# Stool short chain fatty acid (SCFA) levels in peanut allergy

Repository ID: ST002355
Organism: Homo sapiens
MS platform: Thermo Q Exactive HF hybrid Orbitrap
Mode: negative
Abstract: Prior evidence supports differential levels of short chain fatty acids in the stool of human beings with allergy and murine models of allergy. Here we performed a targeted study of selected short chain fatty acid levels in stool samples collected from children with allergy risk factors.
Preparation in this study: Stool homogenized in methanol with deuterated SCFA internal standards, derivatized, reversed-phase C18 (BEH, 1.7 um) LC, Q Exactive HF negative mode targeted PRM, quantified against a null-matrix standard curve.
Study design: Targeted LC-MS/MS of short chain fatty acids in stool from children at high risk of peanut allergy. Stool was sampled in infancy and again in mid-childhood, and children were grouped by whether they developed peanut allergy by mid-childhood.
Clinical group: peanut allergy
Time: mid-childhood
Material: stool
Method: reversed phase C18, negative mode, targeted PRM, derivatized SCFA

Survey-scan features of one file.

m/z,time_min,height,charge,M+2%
447.143,8.78,7.6e3,-,-
471.242,8.78,7.5e3,-,-
201.076,8.78,7.3e3,-,-
193.061,8.78,7.1e3,-,-
319.889,8.79,6.3e3,-,-
392.869,8.79,8.9e3,-,-
254.905,8.79,8.0e3,-,-
202.960,8.79,7.5e3,-,-
203.055,8.80,6.4e3,-,-
209.012,8.80,6.1e3,-,-
271.155,8.81,1.0e4,-,-
233.966,8.81,8.4e3,-,-
274.960,8.81,7.0e3,-,-
385.132,8.81,6.5e3,-,-
257.819,8.81,1.3e4,-,-
491.184,8.82,6.3e3,-,-
267.872,8.82,1.5e4,-,-
273.134,8.82,8.2e3,-,-
268.868,8.82,6.6e3,-,-
309.870,8.82,6.1e3,-,-
210.983,8.82,6.4e3,-,-
163.940,8.82,6.4e3,-,-
349.109,8.83,1.4e4,-,-
416.229,8.83,1.2e4,-,-
318.952,8.83,6.5e3,-,-
345.170,8.83,9.7e3,-,-
153.867,8.84,6.3e3,-,-
324.942,8.84,6.2e3,-,-
200.997,8.84,6.2e3,-,-
259.118,8.85,9.7e3,-,-
458.179,8.85,9.6e3,-,-
307.118,8.85,7.9e3,-,-
312.935,8.85,7.3e3,-,-
369.861,8.85,6.5e3,-,-
257.139,8.85,2.4e4,-,-
292.986,8.85,8.0e3,-,-
459.884,8.85,7.0e3,-,-
425.125,8.85,1.5e4,-,-
472.158,8.85,1.0e4,-,-
369.946,8.85,7.2e3,-,-
155.873,8.85,6.7e3,-,-
227.128,8.86,1.2e4,-,-
181.931,8.86,7.7e3,-,-
362.902,8.86,7.1e3,-,-
350.923,8.86,6.2e3,-,-
437.848,8.86,7.3e3,-,-
387.876,8.86,7.1e3,-,-
237.955,8.86,6.2e3,-,-
371.189,8.87,6.4e3,-,-
424.911,8.88,6.7e3,-,-
162.019,8.89,7.4e3,-,-
237.897,8.89,7.1e3,-,-
182.899,8.89,1.5e4,-,-
322.140,8.89,1.2e4,-,-
174.915,8.89,9.6e3,-,-
180.930,8.89,7.1e3,-,-
288.103,8.89,6.7e3,-,-
233.946,8.89,6.0e3,-,-
181.973,8.90,2.7e4,-,-
411.145,8.90,6.3e3,-,-
159.101,8.91,1.9e4,-,-
315.144,8.92,1.1e4,-,-
164.045,8.92,7.0e3,-,-
153.867,8.92,7.0e3,-,-
361.202,8.93,8.8e3,-,-
314.168,8.93,7.8e3,-,-
271.119,8.93,6.4e3,-,-
372.156,8.93,2.4e4,-,-
469.108,8.93,9.4e3,-,-
173.117,8.94,8.2e3,-,-
319.889,8.94,6.8e3,-,-
452.193,8.94,8.8e3,-,-
224.912,8.94,6.9e3,-,-
305.098,8.95,1.5e4,-,-
439.140,8.95,1.4e4,-,-
371.117,8.95,1.6e4,-,-
257.175,8.95,8.6e3,-,-
165.930,8.95,6.7e3,-,-
187.060,8.95,6.4e3,-,-
162.838,8.95,6.1e3,-,-
209.012,8.95,6.0e3,-,-
154.989,8.95,6.5e3,-,-
403.878,8.96,7.2e3,-,-
459.884,8.96,6.9e3,-,-
244.985,8.96,6.7e3,-,-
299.081,8.96,6.3e3,-,-
377.218,8.96,7.8e3,-,-
411.854,8.96,6.4e3,-,-
259.155,8.97,1.1e4,-,-
315.833,8.97,6.1e3,-,-
266.114,8.98,1.8e4,-,-
238.114,8.98,6.8e3,-,-
229.144,8.98,6.3e3,-,-
273.170,8.98,9.3e3,-,-
373.132,8.98,7.2e3,-,-
231.087,8.98,6.5e3,-,-
327.973,8.98,6.2e3,-,-
371.189,8.99,6.2e3,-,-
180.029,8.99,1.2e4,-,-
369.174,8.99,8.1e3,-,-
287.150,8.99,6.4e3,-,-
189.076,8.99,6.1e3,-,-
356.162,9.00,1.0e4,-,-
198.922,9.00,8.4e3,-,-
385.132,9.00,7.5e3,-,-
249.934,9.00,6.4e3,-,-
191.027,9.01,6.2e3,-,-
268.076,9.01,1.9e4,-,-
247.890,9.01,7.4e3,-,-
424.911,9.01,6.1e3,-,-
477.117,9.02,7.2e3,-,-
259.909,9.02,6.3e3,-,-
265.850,9.02,1.8e4,-,-
343.138,9.02,1.1e4,-,-
182.920,9.02,7.0e3,-,-
409.130,9.03,2.4e4,-,-
235.994,9.03,6.7e3,-,-
430.928,9.03,6.5e3,-,-
377.866,9.03,6.1e3,-,-
216.898,9.03,6.0e3,-,-
295.881,9.03,6.4e3,-,-
266.994,9.03,6.3e3,-,-
233.946,9.03,6.2e3,-,-
259.118,9.03,6.1e3,-,-
222.905,9.03,6.5e3,-,-
394.175,9.04,7.3e3,-,-
437.848,9.05,7.9e3,-,-
228.993,9.05,6.5e3,-,-
247.890,9.05,6.5e3,-,-
214.144,9.05,6.0e3,-,-
160.841,9.05,6.2e3,-,-
387.106,9.06,6.4e3,-,-
349.109,9.06,6.2e3,-,-
215.067,9.06,6.2e3,-,-
359.170,9.07,1.1e4,-,-
168.029,9.07,6.6e3,-,-
323.168,9.08,6.3e3,-,-
452.193,9.08,8.0e3,-,-
432.865,9.08,7.3e3,-,-
274.960,9.08,6.8e3,-,-
437.098,9.08,6.7e3,-,-
383.142,9.08,6.4e3,-,-
425.161,9.09,1.9e4,-,-
310.862,9.09,7.8e3,-,-
231.087,9.09,7.3e3,-,-
387.148,9.09,7.0e3,-,-
411.854,9.09,6.3e3,-,-
344.979,9.09,9.8e3,-,-
470.142,9.09,9.1e3,-,-
169.833,9.09,7.8e3,-,-
472.245,9.09,7.1e3,-,-
216.898,9.09,6.1e3,-,-
402.124,9.10,1.1e4,-,-
268.868,9.10,7.3e3,-,-
403.878,9.10,7.1e3,-,-
237.956,9.10,6.3e3,-,-
203.055,9.10,6.1e3,-,-
203.128,9.10,6.2e3,-,-
233.946,9.10,6.2e3,-,-
181.937,9.10,6.1e3,-,-
471.242,9.11,2.6e4,-,-
442.147,9.11,2.5e4,1,-
297.080,9.11,6.1e3,-,-
396.891,9.11,2.0e4,-,-
174.996,9.12,1.7e4,-,-
160.934,9.12,1.3e4,-,-
174.915,9.12,9.7e3,-,-
180.930,9.12,8.2e3,-,-
365.888,9.12,7.8e3,-,-
447.143,9.12,7.7e3,-,-
337.889,9.12,7.5e3,-,-
210.983,9.12,6.3e3,-,-
242.874,9.13,1.3e4,-,-
243.147,9.13,8.9e3,-,-
369.137,9.13,8.4e3,-,-
212.910,9.13,7.1e3,-,-
183.026,9.13,6.8e3,-,-
388.878,9.13,6.2e3,-,-
351.900,9.13,6.1e3,-,-
393.099,9.13,9.6e3,-,-
329.838,9.13,8.5e3,-,-
222.051,9.14,1.6e4,-,-
326.114,9.14,1.2e4,-,-
327.180,9.14,1.6e4,-,-
383.142,9.14,7.0e3,-,-
369.127,9.14,7.0e3,-,-
287.150,9.14,6.5e3,-,-
407.187,9.14,6.2e3,-,-
285.170,9.14,6.2e3,-,-
379.119,9.15,2.2e4,-,-
443.095,9.15,1.1e4,-,-
464.878,9.15,7.1e3,-,-
415.137,9.15,1.6e4,-,-
449.122,9.15,6.9e3,-,-
189.076,9.15,6.9e3,-,-
285.116,9.16,2.2e4,-,-
154.995,9.16,6.1e3,-,-
174.997,9.16,9.5e3,-,-
371.189,9.16,7.0e3,-,-
344.161,9.16,7.0e3,-,-
191.070,9.16,6.6e3,-,-
339.127,9.17,2.0e4,-,-
174.913,9.17,1.8e4,-,-
444.891,9.17,8.4e3,-,-
388.878,9.17,6.2e3,-,-
426.848,9.17,6.2e3,-,-
197.922,9.17,6.1e3,-,-
237.101,9.17,2.0e4,-,-
332.994,9.18,1.3e4,-,-
334.992,9.18,8.7e3,-,-
235.861,9.18,7.5e3,-,-
214.107,9.18,7.1e3,-,-
229.144,9.18,6.9e3,-,-
320.870,9.18,6.6e3,-,-
152.034,9.18,1.3e4,-,-
304.091,9.19,1.3e4,-,-
282.109,9.19,1.2e4,-,-
255.160,9.19,7.0e3,-,-
286.969,9.19,6.2e3,-,-
387.148,9.19,6.1e3,-,-
315.073,9.19,1.0e4,-,-
341.160,9.20,2.2e4,-,-
261.851,9.20,1.6e4,-,-
209.084,9.20,1.2e4,-,-
454.209,9.20,1.1e4,-,-
323.168,9.20,7.6e3,-,-
487.236,9.20,6.2e3,-,-
272.898,9.20,1.2e4,-,-
482.271,9.20,1.0e4,-,-
459.884,9.20,7.4e3,-,-
442.893,9.21,2.3e4,-,-
427.077,9.21,1.7e4,-,-
340.203,9.21,1.2e4,-,-
316.887,9.21,8.7e3,-,-
335.147,9.22,1.9e4,-,-
204.956,9.22,1.7e4,-,-
390.901,9.22,1.1e4,-,-
228.960,9.22,1.0e4,-,-
325.086,9.22,2.3e4,-,-
185.915,9.23,2.3e4,-,-
298.887,9.23,1.7e4,-,-
218.982,9.23,1.5e4,-,-
339.053,9.24,2.3e4,-,-
224.999,9.24,2.0e4,-,-
415.073,9.25,2.7e4,-,-
346.046,9.25,2.7e4,-,-
323.909,9.25,2.7e4,-,-
360.156,9.25,2.5e4,-,-
283.218,9.25,2.3e4,-,-
389.076,9.25,2.2e4,-,-
321.176,9.25,1.9e4,-,-
345.056,9.25,1.8e4,-,-
299.919,9.26,2.7e4,-,-
297.116,9.26,2.2e4,-,-
174.996,9.26,2.1e4,-,-
230.899,9.26,2.1e4,-,-
227.038,9.26,1.7e4,-,-
348.089,9.26,1.5e4,-,-
208.934,9.27,2.2e4,-,-
222.915,9.27,2.1e4,-,-
443.865,9.27,1.9e4,-,-
176.883,9.27,1.8e4,-,-
314.873,9.27,2.1e4,-,-
315.144,9.27,1.7e4,-,-
469.912,9.27,1.6e4,-,-
198.922,9.27,1.1e4,-,-
181.916,9.28,2.3e4,-,-
391.086,9.28,2.0e4,-,-
358.147,9.28,2.0e4,-,-
224.921,9.28,1.7e4,-,-
341.044,9.28,1.7e4,-,-
384.884,9.28,1.3e4,-,-
376.903,9.28,2.4e4,-,-
257.103,9.28,1.6e4,-,-
325.906,9.28,1.2e4,-,-
278.118,9.29,2.5e4,-,-
151.039,9.29,1.2e4,-,-
429.859,9.29,1.5e4,-,-
244.220,9.29,1.5e4,-,-
385.090,9.29,1.5e4,-,-
150.982,9.29,1.4e4,-,-
201.149,9.29,1.2e4,-,-
160.914,9.29,1.2e4,-,-
235.861,9.29,1.0e4,-,-
305.917,9.29,9.4e3,-,-
257.918,9.29,1.8e4,-,-
461.159,9.29,1.3e4,-,-
344.125,9.29,1.2e4,-,-
310.156,9.29,8.9e3,-,-
402.898,9.29,7.3e3,-,-
294.885,9.30,1.8e4,-,-
286.969,9.30,1.2e4,-,-
362.874,9.30,1.1e4,-,-
178.814,9.30,1.0e4,-,-
212.100,9.30,8.2e3,-,-
247.889,9.30,6.9e3,-,-
199.899,9.30,1.5e4,-,-
157.049,9.30,9.9e3,-,-
316.896,9.30,9.0e3,-,-
201.076,9.30,7.3e3,-,-
259.909,9.30,6.5e3,-,-
237.101,9.31,2.3e4,-,-
282.936,9.31,1.2e4,-,-
255.123,9.31,1.0e4,-,-
433.093,9.31,1.0e4,-,-
197.922,9.31,7.2e3,-,-
390.901,9.31,6.9e3,-,-
162.019,9.31,6.0e3,-,-
304.091,9.31,1.6e4,-,-
332.994,9.31,1.4e4,-,-
297.900,9.31,1.4e4,-,-
261.892,9.31,9.0e3,-,-
244.897,9.31,8.9e3,-,-
325.165,9.31,8.1e3,-,-
275.906,9.31,7.7e3,-,-
222.885,9.32,1.5e4,-,-
229.107,9.32,1.3e4,-,-
361.129,9.32,1.0e4,-,-
369.174,9.32,8.9e3,-,-
458.861,9.32,8.1e3,-,-
239.128,9.32,6.9e3,-,-
217.865,9.32,2.6e4,-,-
282.109,9.32,1.8e4,-,-
430.860,9.32,9.7e3,-,-
449.013,9.32,8.7e3,-,-
182.988,9.32,7.5e3,-,-
424.911,9.32,6.5e3,-,-
361.202,9.33,1.7e4,-,-
249.904,9.33,1.4e4,-,-
334.992,9.33,1.0e4,-,-
155.873,9.33,8.4e3,-,-
411.109,9.33,6.7e3,-,-
369.861,9.33,6.4e3,-,-
273.170,9.33,1.9e4,-,-
383.111,9.33,1.7e4,-,-
330.899,9.33,1.7e4,-,-
292.870,9.33,1.0e4,-,-
403.878,9.33,6.8e3,-,-
425.125,9.33,6.5e3,-,-
252.883,9.34,7.1e3,-,-
191.070,9.34,6.3e3,-,-
271.155,9.34,1.9e4,-,-
182.899,9.34,1.5e4,-,-
329.142,9.34,1.3e4,-,-
221.902,9.34,9.5e3,-,-
174.001,9.34,7.4e3,-,-
200.128,9.34,6.4e3,-,-
265.910,9.34,6.2e3,-,-
250.887,9.35,1.8e4,-,-
309.879,9.35,1.2e4,-,-
420.841,9.35,1.0e4,-,-
267.886,9.35,6.6e3,-,-
387.876,9.35,6.0e3,-,-
154.897,9.35,2.1e4,-,-
232.931,9.35,9.8e3,-,-
392.869,9.35,6.7e3,-,-
217.927,9.36,1.7e4,-,-
293.884,9.36,1.6e4,-,-
247.923,9.36,1.3e4,-,-
243.123,9.36,1.1e4,-,-
152.034,9.36,1.0e4,-,-
385.879,9.36,8.5e3,-,-
181.937,9.36,6.8e3,-,-
355.195,9.36,6.5e3,-,-
215.929,9.36,1.6e4,-,-
160.914,9.36,1.3e4,-,-
294.984,9.36,9.4e3,-,-
360.857,9.36,8.2e3,-,-
314.923,9.36,7.4e3,-,-
174.915,9.36,7.0e3,-,-
180.930,9.36,6.6e3,-,-
273.134,9.36,6.3e3,-,-
255.822,9.37,1.1e4,-,-
365.889,9.37,1.0e4,-,-
327.973,9.37,9.1e3,-,-
316.906,9.37,7.1e3,-,-
328.130,9.37,7.0e3,-,-
209.833,9.37,1.4e4,-,-
218.970,9.37,7.9e3,-,-
171.102,9.37,6.2e3,-,-
283.085,9.38,7.5e3,-,-
403.878,9.38,6.7e3,-,-
371.189,9.38,8.5e3,-,-
182.988,9.38,6.3e3,-,-
257.819,9.39,1.3e4,-,-
170.984,9.39,1.1e4,-,-
363.869,9.39,8.7e3,-,-
187.873,9.39,7.6e3,-,-
370.886,9.39,1.8e4,-,-
435.043,9.39,1.6e4,-,-
467.054,9.39,1.5e4,-,-
279.084,9.39,1.2e4,-,-
321.903,9.39,1.1e4,-,-
477.010,9.39,9.8e3,-,-
461.037,9.39,8.8e3,-,-
476.001,9.39,7.6e3,-,-
332.076,9.39,2.6e4,-,-
343.867,9.39,1.4e4,-,-
449.015,9.39,1.2e4,-,-
389.038,9.39,1.1e4,-,-
